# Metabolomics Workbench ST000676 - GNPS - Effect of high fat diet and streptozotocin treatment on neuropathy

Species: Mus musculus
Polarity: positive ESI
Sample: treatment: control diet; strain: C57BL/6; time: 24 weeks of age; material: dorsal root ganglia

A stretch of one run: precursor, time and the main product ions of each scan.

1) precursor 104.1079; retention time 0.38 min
{56.051; 1 | 58.066; 69 | 59.074; 7 | 59.898; 1 | 60.082; 87 | 104.105; 100}

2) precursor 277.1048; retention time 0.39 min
{96.922; 1 | 112.896; 64 | 136.939; 4 | 277.104; 100}

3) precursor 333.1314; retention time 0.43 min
{136.940; 100 | 234.916; 71 | 333.132; 78}

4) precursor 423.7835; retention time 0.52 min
{326.207; 12 | 326.221; 19 | 364.143; 18 | 377.253; 20 | 378.262; 100 | 378.290; 9 | 407.210; 9}

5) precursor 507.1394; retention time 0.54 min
{132.138; 3 | 182.190; 1 | 376.259; 7 | 409.161; 4 | 425.135; 100 | 490.334; 2 | 507.138; 11}

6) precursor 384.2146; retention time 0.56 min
{58.069; 1 | 59.063; 16 | 88.111; 1 | 163.119; 1 | 221.146; 1 | 283.129; 1 | 288.927; 2 | 302.133; 3 | 302.153; 2 | 324.242; 1 | 326.157; 1 | 367.267; 5 | 367.294; 1 | 384.215; 100}

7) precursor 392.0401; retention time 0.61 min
{149.023; 42 | 150.031; 10 | 167.032; 15 | 207.147; 5 | 280.165; 3 | 292.214; 4 | 308.182; 6 | 308.199; 23 | 309.968; 8 | 333.186; 4 | 374.242; 17 | 375.238; 35 | 375.259; 11 | 376.262; 100}

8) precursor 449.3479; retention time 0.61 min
{74.098; 13 | 133.067; 1 | 318.303; 1 | 351.108; 1 | 376.260; 12 | 432.189; 1 | 432.224; 1 | 449.349; 100}

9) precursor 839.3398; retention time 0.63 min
{425.136; 29 | 453.167; 100 | 463.363; 22 | 464.366; 23 | 839.339; 19}

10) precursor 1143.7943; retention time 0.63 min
{376.259; 60 | 393.285; 100 | 751.507; 26 | 768.536; 75 | 1143.786; 23}

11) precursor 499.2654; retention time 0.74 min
{59.064; 6 | 85.078; 1 | 88.114; 5 | 200.170; 2 | 292.207; 3 | 300.290; 1 | 332.250; 2 | 337.103; 1 | 398.225; 1 | 398.254; 1 | 417.222; 3 | 437.199; 3 | 439.167; 5 | 499.261; 100}

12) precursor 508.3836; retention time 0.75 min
{89.062; 2 | 133.086; 4 | 135.117; 8 | 151.097; 2 | 177.112; 2 | 191.178; 9 | 195.121; 10 | 230.248; 17 | 239.148; 9 | 283.176; 17 | 300.777; 2 | 490.303; 1 | 506.769; 1 | 508.382; 100}

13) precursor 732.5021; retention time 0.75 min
{317.296; 2 | 318.299; 100 | 357.314; 1 | 398.240; 2 | 414.211; 2 | 437.197; 1 | 438.197; 2 | 453.171; 11 | 454.169; 17 | 460.415; 1}

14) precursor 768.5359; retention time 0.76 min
{376.259; 100 | 393.286; 62 | 453.166; 2 | 751.513; 9 | 768.538; 31}

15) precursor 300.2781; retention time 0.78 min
{57.073; 1 | 58.068; 20 | 140.143; 21 | 171.124; 1 | 209.151; 7 | 235.166; 9 | 259.168; 1 | 261.181; 3 | 263.733; 6 | 265.215; 2 | 275.198; 4 | 283.168; 1 | 283.225; 2 | 300.277; 100}

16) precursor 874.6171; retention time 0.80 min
{348.288; 1 | 460.413; 100 | 689.643; 11 | 874.614; 51}

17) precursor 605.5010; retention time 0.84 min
{230.247; 75 | 300.280; 1 | 376.259; 3 | 466.401; 1 | 605.499; 100}

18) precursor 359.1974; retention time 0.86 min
{59.061; 5 | 257.163; 4 | 257.967; 8 | 286.254; 13 | 298.944; 5 | 301.135; 12 | 302.287; 5 | 324.261; 10 | 341.176; 9 | 341.215; 19 | 342.098; 48 | 342.229; 8 | 342.272; 7 | 359.200; 100}

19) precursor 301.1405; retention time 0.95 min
{58.067; 6 | 59.071; 1 | 140.143; 5 | 141.146; 1 | 180.979; 1 | 209.150; 2 | 210.153; 1 | 235.168; 2 | 236.164; 1 | 240.234; 1 | 261.193; 1 | 264.235; 2 | 284.296; 1 | 301.141; 100}

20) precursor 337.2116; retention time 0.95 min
{59.063; 62 | 88.118; 2 | 127.108; 1 | 173.129; 1 | 215.112; 3 | 216.948; 3 | 221.125; 2 | 236.137; 3 | 274.215; 3 | 277.177; 3 | 278.869; 1 | 279.089; 6 | 319.270; 2 | 337.215; 100}

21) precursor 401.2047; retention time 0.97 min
{59.063; 47 | 88.113; 19 | 89.118; 8 | 147.119; 3 | 185.122; 3 | 213.044; 3 | 319.120; 4 | 341.091; 9 | 343.199; 3 | 383.304; 5 | 383.324; 6 | 384.301; 5 | 384.350; 4 | 401.208; 100}

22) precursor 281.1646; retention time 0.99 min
{57.075; 3 | 121.027; 3 | 122.030; 4 | 123.033; 4 | 123.076; 3 | 127.071; 3 | 149.023; 59 | 150.026; 88 | 151.028; 100 | 205.084; 5 | 206.085; 7 | 207.090; 20 | 239.169; 2 | 245.220; 3}

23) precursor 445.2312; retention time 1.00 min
{59.063; 11 | 103.129; 2 | 157.041; 2 | 202.962; 6 | 220.968; 7 | 315.097; 2 | 333.094; 6 | 333.110; 3 | 335.125; 1 | 387.121; 2 | 387.133; 7 | 400.863; 2 | 427.273; 3 | 445.230; 100}

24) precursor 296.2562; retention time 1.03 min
{57.073; 1 | 121.028; 3 | 149.023; 100 | 205.085; 18 | 261.222; 2 | 278.249; 3 | 279.159; 22 | 279.231; 2 | 296.256; 59}

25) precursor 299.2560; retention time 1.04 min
{96.951; 20 | 107.049; 17 | 109.102; 9 | 130.937; 44 | 135.083; 41 | 177.092; 31 | 187.001; 100 | 197.104; 14 | 243.063; 37 | 245.226; 9 | 281.248; 83 | 282.175; 15 | 282.238; 8 | 299.255; 57}

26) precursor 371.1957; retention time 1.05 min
{59.063; 72 | 122.095; 5 | 129.056; 5 | 176.143; 5 | 178.157; 11 | 191.169; 10 | 234.184; 21 | 268.261; 39 | 270.220; 4 | 274.272; 4 | 275.278; 13 | 353.262; 10 | 356.278; 3 | 371.194; 100}

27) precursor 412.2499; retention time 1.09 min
{88.113; 20 | 100.111; 9 | 102.130; 5 | 256.264; 5 | 275.269; 13 | 318.296; 48 | 318.316; 13 | 349.321; 4 | 359.289; 13 | 371.161; 100 | 377.302; 33 | 395.181; 5 | 395.302; 17 | 412.250; 20}

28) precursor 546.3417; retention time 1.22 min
{184.072; 17 | 185.077; 7 | 186.077; 3 | 207.999; 5 | 291.226; 2 | 339.290; 4 | 403.231; 2 | 459.252; 6 | 487.248; 1 | 528.332; 4 | 529.264; 2 | 529.377; 3 | 537.853; 3 | 546.347; 100}

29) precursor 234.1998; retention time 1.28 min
{77.041; 4 | 107.049; 57 | 108.053; 48 | 121.067; 6 | 122.068; 7 | 135.082; 48 | 136.084; 62 | 149.098; 5 | 150.099; 10 | 163.111; 42 | 164.115; 100 | 177.127; 3 | 178.132; 12 | 217.103; 6}

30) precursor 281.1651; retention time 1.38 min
{121.030; 4 | 122.033; 5 | 123.034; 3 | 123.118; 2 | 149.022; 55 | 150.026; 80 | 151.028; 100 | 205.088; 3 | 206.090; 9 | 207.093; 18 | 263.184; 6 | 263.242; 3 | 264.193; 2 | 281.164; 26}

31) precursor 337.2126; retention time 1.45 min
{59.063; 100 | 116.056; 4 | 135.079; 2 | 149.100; 3 | 159.081; 2 | 163.111; 3 | 172.116; 7 | 204.085; 5 | 215.142; 4 | 254.151; 3 | 279.091; 5 | 281.161; 2 | 319.252; 3 | 337.215; 88}

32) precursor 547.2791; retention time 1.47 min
{59.063; 10 | 133.086; 3 | 184.073; 20 | 185.075; 4 | 291.234; 3 | 292.234; 4 | 336.265; 2 | 383.145; 2 | 403.228; 3 | 404.234; 3 | 529.365; 2 | 529.380; 2 | 530.376; 37 | 547.279; 100}

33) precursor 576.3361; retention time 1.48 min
{88.114; 17 | 205.087; 3 | 279.159; 2 | 298.278; 3 | 298.305; 3 | 455.190; 8 | 459.239; 6 | 479.387; 14 | 496.420; 24 | 516.253; 3 | 518.308; 6 | 518.329; 8 | 559.396; 2 | 576.335; 100}

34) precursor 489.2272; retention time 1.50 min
{105.070; 24 | 119.049; 5 | 249.112; 3 | 357.288; 3 | 369.170; 8 | 383.140; 4 | 383.165; 2 | 385.064; 2 | 392.345; 15 | 409.367; 6 | 429.170; 2 | 429.254; 2 | 472.321; 2 | 489.230; 100}

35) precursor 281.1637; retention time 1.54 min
{84.082; 2 | 121.030; 4 | 122.031; 4 | 123.030; 2 | 127.086; 2 | 149.022; 59 | 150.026; 84 | 151.028; 100 | 205.084; 5 | 206.090; 9 | 207.093; 17 | 239.149; 2 | 263.233; 3 | 281.167; 25}

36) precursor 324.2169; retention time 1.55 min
{81.070; 4 | 109.100; 3 | 149.023; 55 | 167.142; 4 | 181.115; 4 | 205.085; 17 | 223.114; 12 | 241.118; 3 | 279.093; 10 | 279.157; 34 | 289.215; 4 | 289.252; 15 | 307.264; 67 | 324.213; 100}

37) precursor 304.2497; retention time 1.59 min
{55.057; 2 | 69.072; 36 | 83.089; 3 | 111.117; 76 | 113.057; 4 | 199.167; 100 | 212.240; 4 | 255.188; 3 | 255.199; 3 | 255.233; 4 | 262.983; 4 | 269.177; 3 | 287.221; 37 | 304.248; 40}

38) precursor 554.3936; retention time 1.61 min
{104.108; 2 | 184.072; 12 | 478.327; 6 | 496.339; 100 | 554.392; 17}

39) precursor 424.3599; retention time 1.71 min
{57.075; 3 | 71.086; 3 | 89.061; 5 | 98.984; 5 | 133.086; 9 | 155.009; 34 | 177.109; 3 | 195.123; 2 | 239.147; 26 | 253.253; 10 | 257.246; 3 | 407.258; 100 | 407.333; 40 | 424.354; 94}

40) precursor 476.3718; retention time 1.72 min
{85.030; 1 | 121.103; 1 | 135.120; 1 | 308.125; 1 | 313.275; 3 | 333.282; 1 | 364.176; 1 | 375.188; 1 | 415.217; 3 | 433.235; 14 | 441.321; 1 | 459.276; 2 | 476.372; 100}

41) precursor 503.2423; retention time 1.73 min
{105.071; 18 | 119.086; 25 | 120.966; 11 | 164.008; 13 | 340.296; 49 | 362.281; 14 | 383.186; 17 | 406.362; 13 | 423.373; 10 | 442.236; 13 | 459.243; 30 | 460.248; 100 | 485.291; 11 | 503.239; 97}

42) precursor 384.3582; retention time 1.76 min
{59.062; 45 | 102.130; 5 | 109.099; 8 | 149.131; 7 | 227.129; 12 | 302.142; 14 | 302.157; 14 | 331.271; 13 | 343.190; 100 | 348.276; 16 | 349.310; 21 | 366.371; 7 | 367.282; 10 | 367.317; 12}

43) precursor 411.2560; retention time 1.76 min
{59.064; 100 | 132.139; 20 | 191.106; 12 | 233.143; 20 | 310.183; 23 | 349.218; 24 | 350.926; 16 | 393.376; 17}

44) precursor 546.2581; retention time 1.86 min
{179.987; 2 | 268.302; 5 | 321.214; 3 | 449.377; 9 | 457.192; 4 | 457.215; 2 | 466.407; 5 | 486.209; 2 | 486.282; 7 | 487.274; 19 | 503.216; 11 | 518.251; 10 | 529.375; 8 | 546.257; 100}

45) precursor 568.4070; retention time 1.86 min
{104.108; 1 | 184.073; 21 | 492.348; 4 | 510.357; 100 | 568.407; 18}

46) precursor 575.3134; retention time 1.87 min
{59.062; 7 | 149.024; 14 | 150.027; 6 | 205.085; 9 | 206.085; 5 | 206.101; 2 | 279.162; 27 | 280.164; 21 | 297.192; 2 | 297.244; 4 | 515.263; 4 | 539.278; 4 | 558.363; 2 | 575.311; 100}

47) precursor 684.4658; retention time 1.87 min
{184.072; 12 | 492.345; 4 | 510.354; 100 | 682.282; 1 | 684.468; 86}

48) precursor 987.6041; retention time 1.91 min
{308.298; 1 | 339.288; 6 | 367.286; 15 | 419.258; 1 | 462.278; 1 | 462.299; 4 | 480.310; 31 | 508.304; 19 | 510.356; 1 | 532.339; 1 | 707.273; 1 | 927.521; 1 | 984.460; 1 | 987.601; 100}

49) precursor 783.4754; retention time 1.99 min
{104.110; 3 | 184.072; 7 | 510.359; 100 | 511.334; 4 | 511.360; 16 | 512.365; 4 | 529.329; 9 | 529.828; 4 | 529.855; 3 | 532.327; 4 | 533.325; 3 | 721.304; 4 | 723.394; 4 | 781.524; 2}

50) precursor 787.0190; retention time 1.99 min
{104.107; 1 | 473.265; 23 | 532.337; 100 | 533.331; 1 | 533.350; 2 | 787.010; 30}

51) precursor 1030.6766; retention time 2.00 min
{184.073; 1 | 473.266; 1 | 492.351; 1 | 510.355; 5 | 511.357; 1 | 524.371; 1 | 532.333; 3 | 776.025; 1 | 1019.702; 12 | 1020.710; 2 | 1020.764; 1 | 1021.701; 1 | 1027.388; 1 | 1030.687; 100}

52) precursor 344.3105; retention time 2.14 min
{58.068; 2 | 98.985; 2 | 152.061; 1 | 153.069; 1 | 215.025; 3 | 233.033; 1 | 251.000; 2 | 268.300; 11 | 303.153; 2 | 327.010; 4 | 327.079; 46 | 327.200; 2 | 327.317; 2 | 344.307; 100}

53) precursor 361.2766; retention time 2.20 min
{59.065; 8 | 91.055; 20 | 92.059; 8 | 163.074; 23 | 164.079; 17 | 240.986; 10 | 268.300; 28 | 269.226; 8 | 269.304; 58 | 301.142; 46 | 301.211; 100 | 302.147; 11 | 344.161; 11 | 344.298; 12}

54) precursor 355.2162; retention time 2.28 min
{149.022; 1 | 149.035; 1 | 165.162; 2 | 205.087; 2 | 245.227; 4 | 263.237; 5 | 295.195; 100 | 296.200; 4 | 313.197; 4 | 337.269; 5 | 338.333; 4 | 355.218; 23}

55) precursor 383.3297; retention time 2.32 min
{135.081; 3 | 163.111; 2 | 205.158; 2 | 261.183; 2 | 271.149; 1 | 282.283; 2 | 301.141; 31 | 301.211; 5 | 323.227; 2 | 323.312; 3 | 327.209; 1 | 365.248; 1 | 365.323; 2 | 383.331; 100}

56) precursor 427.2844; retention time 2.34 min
{59.064; 4 | 105.030; 2 | 324.326; 43 | 324.356; 2 | 341.124; 2 | 345.216; 2 | 368.168; 2 | 374.369; 3 | 383.170; 2 | 391.347; 3 | 392.361; 6 | 409.330; 2 | 409.349; 2 | 427.282; 100}

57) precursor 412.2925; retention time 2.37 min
{59.063; 71 | 88.115; 3 | 100.110; 2 | 242.281; 4 | 279.240; 2 | 376.317; 72 | 377.366; 1 | 393.965; 1 | 394.227; 2 | 394.373; 2 | 394.411; 2 | 395.265; 3 | 395.350; 17 | 412.296; 100}

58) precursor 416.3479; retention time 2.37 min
{59.063; 29 | 88.115; 4 | 120.086; 2 | 295.186; 2 | 297.282; 10 | 335.250; 3 | 339.237; 3 | 367.285; 3 | 381.249; 2 | 398.285; 2 | 399.245; 3 | 399.320; 12 | 399.347; 4 | 416.348; 100}

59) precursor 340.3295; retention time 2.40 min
{59.063; 38 | 95.090; 7 | 102.093; 18 | 149.020; 6 | 211.079; 7 | 282.279; 83 | 305.243; 7 | 322.216; 11 | 322.281; 10 | 322.302; 14 | 323.207; 30 | 323.284; 7 | 323.307; 23 | 340.331; 100}

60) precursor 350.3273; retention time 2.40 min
{57.074; 6 | 71.062; 9 | 89.058; 12 | 116.053; 6 | 133.086; 6 | 135.078; 6 | 149.020; 5 | 151.095; 47 | 267.145; 8 | 315.271; 5 | 331.958; 7 | 333.192; 5 | 333.289; 60 | 333.310; 100}

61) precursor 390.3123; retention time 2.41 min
{81.073; 3 | 125.131; 3 | 301.276; 3 | 319.297; 17 | 336.327; 34 | 337.303; 4 | 349.052; 5 | 354.332; 9 | 355.279; 9 | 372.290; 5 | 372.316; 3 | 373.248; 3 | 373.304; 4 | 390.309; 100}

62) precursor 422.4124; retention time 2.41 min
{70.067; 3 | 313.252; 2 | 321.208; 100 | 334.309; 4 | 336.329; 4 | 339.220; 2 | 362.224; 2 | 362.242; 1 | 365.351; 3 | 379.367; 11 | 381.231; 12 | 405.274; 2 | 405.300; 3 | 422.410; 46}

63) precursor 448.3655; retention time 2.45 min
{55.055; 1 | 59.062; 23 | 85.034; 5 | 95.085; 1 | 150.130; 1 | 310.320; 3 | 367.337; 8 | 388.223; 15 | 389.265; 7 | 404.256; 2 | 407.247; 2 | 413.294; 2 | 431.314; 5 | 448.365; 100}

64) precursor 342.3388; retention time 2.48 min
{109.103; 2 | 123.114; 1 | 283.265; 2 | 301.142; 100 | 325.312; 13}

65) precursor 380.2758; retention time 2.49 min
{102.127; 94 | 149.023; 9 | 150.086; 8 | 193.143; 28 | 205.089; 8 | 222.145; 41 | 238.136; 6 | 251.046; 13 | 251.079; 6 | 321.211; 83 | 322.212; 9 | 334.275; 13 | 339.227; 10 | 380.275; 100}

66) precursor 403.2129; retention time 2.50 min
{59.062; 2 | 321.209; 47 | 343.204; 8 | 343.312; 2 | 403.217; 100}

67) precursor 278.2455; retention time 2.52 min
{98.976; 12 | 115.078; 3 | 121.033; 5 | 123.084; 4 | 149.023; 62 | 158.013; 27 | 195.071; 4 | 201.108; 2 | 205.088; 10 | 218.067; 12 | 243.123; 10 | 261.139; 6 | 261.244; 3 | 278.246; 100}

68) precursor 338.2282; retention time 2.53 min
{59.063; 100 | 60.065; 12 | 60.082; 27 | 83.087; 3 | 101.060; 3 | 109.100; 4 | 128.053; 4 | 149.025; 4 | 171.138; 6 | 254.184; 6 | 279.159; 16 | 296.203; 4 | 320.233; 3 | 321.274; 14}

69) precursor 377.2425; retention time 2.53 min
{59.063; 2 | 217.050; 2 | 256.964; 22 | 261.040; 5 | 318.187; 2 | 336.188; 17 | 342.301; 5 | 377.244; 100}

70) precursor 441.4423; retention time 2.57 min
{59.063; 6 | 88.112; 31 | 321.209; 100 | 322.214; 5 | 323.226; 2 | 339.217; 2 | 381.229; 23 | 381.292; 2 | 383.308; 15 | 383.323; 6 | 406.328; 1 | 424.286; 2 | 424.360; 2 | 441.437; 49}

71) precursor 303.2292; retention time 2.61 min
{83.087; 4 | 107.089; 3 | 121.028; 21 | 135.082; 5 | 149.058; 53 | 177.090; 6 | 191.106; 6 | 219.133; 7 | 233.152; 4 | 268.257; 4 | 285.223; 6 | 286.209; 4 | 286.233; 9 | 303.232; 100}

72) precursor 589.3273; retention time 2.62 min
{59.063; 9 | 88.112; 1 | 301.136; 1 | 311.146; 1 | 365.315; 1 | 527.090; 2 | 529.176; 2 | 529.226; 4 | 589.334; 100}

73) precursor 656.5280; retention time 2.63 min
{301.277; 4 | 378.325; 2 | 389.324; 2 | 394.093; 1 | 447.383; 2 | 515.363; 1 | 526.192; 2 | 527.188; 6 | 582.238; 6 | 583.250; 30 | 638.305; 4 | 639.311; 100 | 639.505; 5 | 656.529; 60}

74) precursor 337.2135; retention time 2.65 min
{59.063; 100 | 81.069; 1 | 84.083; 1 | 254.149; 2 | 279.082; 1 | 279.096; 4 | 301.299; 1 | 310.315; 2 | 319.291; 4 | 320.306; 3 | 320.316; 3 | 337.213; 66}

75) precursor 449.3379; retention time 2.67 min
{59.063; 39 | 117.075; 2 | 182.102; 2 | 340.268; 9 | 348.224; 1 | 386.362; 5 | 388.206; 5 | 389.274; 3 | 449.340; 100}

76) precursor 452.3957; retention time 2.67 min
{85.103; 2 | 89.061; 5 | 133.084; 9 | 151.103; 2 | 169.174; 1 | 177.111; 2 | 239.148; 8 | 285.272; 2 | 329.301; 2 | 392.224; 2 | 392.292; 2 | 417.336; 4 | 435.366; 100 | 452.395; 66}

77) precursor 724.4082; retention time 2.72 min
{88.111; 12 | 715.963; 7 | 724.415; 100}

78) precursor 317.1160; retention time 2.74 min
{81.071; 1 | 88.116; 2 | 98.973; 1 | 121.030; 1 | 121.069; 1 | 149.059; 7 | 149.098; 1 | 153.015; 1 | 161.091; 1 | 256.966; 16 | 257.105; 2 | 276.300; 3 | 282.248; 6 | 317.113; 100}

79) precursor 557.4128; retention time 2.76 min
{59.062; 1 | 89.058; 6 | 133.086; 6 | 155.185; 2 | 177.109; 8 | 371.234; 1 | 436.788; 3 | 497.240; 3 | 522.430; 2 | 540.178; 3 | 548.896; 30 | 548.926; 2 | 549.397; 2 | 557.410; 100}

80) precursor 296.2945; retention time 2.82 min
{121.028; 3 | 149.023; 100 | 205.085; 19 | 279.158; 19 | 296.295; 10}

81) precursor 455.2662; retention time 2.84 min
{59.062; 6 | 85.027; 1 | 88.109; 1 | 102.129; 2 | 125.020; 2 | 129.059; 2 | 321.212; 100 | 339.227; 2 | 395.246; 33 | 414.270; 7 | 420.258; 2 | 455.270; 73}

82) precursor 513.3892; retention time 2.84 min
{89.065; 3 | 133.086; 8 | 155.104; 3 | 177.114; 8 | 199.117; 4 | 240.231; 5 | 321.210; 3 | 453.187; 7 | 453.233; 6 | 496.356; 5 | 503.302; 3 | 504.873; 28 | 511.742; 3 | 513.392; 100}

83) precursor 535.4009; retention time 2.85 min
{89.063; 6 | 133.085; 7 | 177.112; 6 | 221.141; 4 | 256.299; 41 | 257.303; 47 | 394.328; 4 | 397.249; 4 | 406.253; 5 | 414.769; 5 | 419.232; 5 | 526.888; 35 | 526.932; 2 | 535.402; 100}

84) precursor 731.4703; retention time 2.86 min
{71.092; 1 | 169.031; 1 | 184.073; 2 | 247.206; 3 | 256.316; 1 | 291.236; 6 | 658.357; 4 | 671.320; 1 | 714.398; 4 | 720.638; 2 | 722.949; 39 | 722.973; 16 | 723.459; 8 | 731.468; 100}

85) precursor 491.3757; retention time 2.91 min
{89.064; 7 | 133.085; 9 | 177.111; 6 | 250.066; 4 | 256.308; 6 | 321.212; 8 | 362.176; 5 | 362.221; 4 | 448.285; 14 | 456.357; 5 | 474.330; 13 | 474.392; 7 | 482.862; 48 | 491.372; 100}

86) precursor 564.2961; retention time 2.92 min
{161.963; 4 | 174.947; 2 | 236.001; 2 | 256.300; 22 | 257.301; 13 | 309.277; 4 | 392.289; 4 | 443.222; 57 | 461.248; 7 | 504.277; 100 | 505.266; 2 | 505.296; 2 | 547.327; 2 | 564.299; 45}

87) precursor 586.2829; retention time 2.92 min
{149.033; 6 | 205.082; 8 | 216.067; 3 | 243.965; 22 | 256.298; 24 | 279.161; 21 | 327.188; 8 | 525.223; 100 | 526.243; 9 | 526.269; 52 | 586.279; 75}

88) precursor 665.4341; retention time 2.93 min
{71.085; 1 | 184.075; 1 | 247.206; 8 | 256.300; 7 | 257.310; 7 | 291.239; 9 | 301.111; 2 | 524.384; 1 | 524.416; 4 | 593.838; 6 | 656.914; 85 | 656.964; 2 | 657.427; 4 | 665.438; 100}

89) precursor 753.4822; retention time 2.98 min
{133.087; 2 | 165.088; 2 | 247.205; 5 | 256.298; 2 | 257.302; 3 | 291.234; 6 | 335.248; 4 | 565.226; 2 | 681.896; 5 | 697.367; 3 | 744.969; 93 | 745.477; 6 | 751.057; 3 | 753.479; 100}

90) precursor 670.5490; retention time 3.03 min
{89.063; 1 | 204.198; 1 | 250.185; 1 | 256.299; 23 | 257.238; 2 | 392.354; 2 | 403.354; 5 | 461.382; 1 | 536.381; 2 | 653.343; 1 | 653.377; 3 | 653.504; 8 | 653.549; 2 | 670.546; 100}

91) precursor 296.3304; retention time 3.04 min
{121.028; 3 | 149.023; 100 | 205.085; 17 | 279.158; 19 | 296.331; 33}
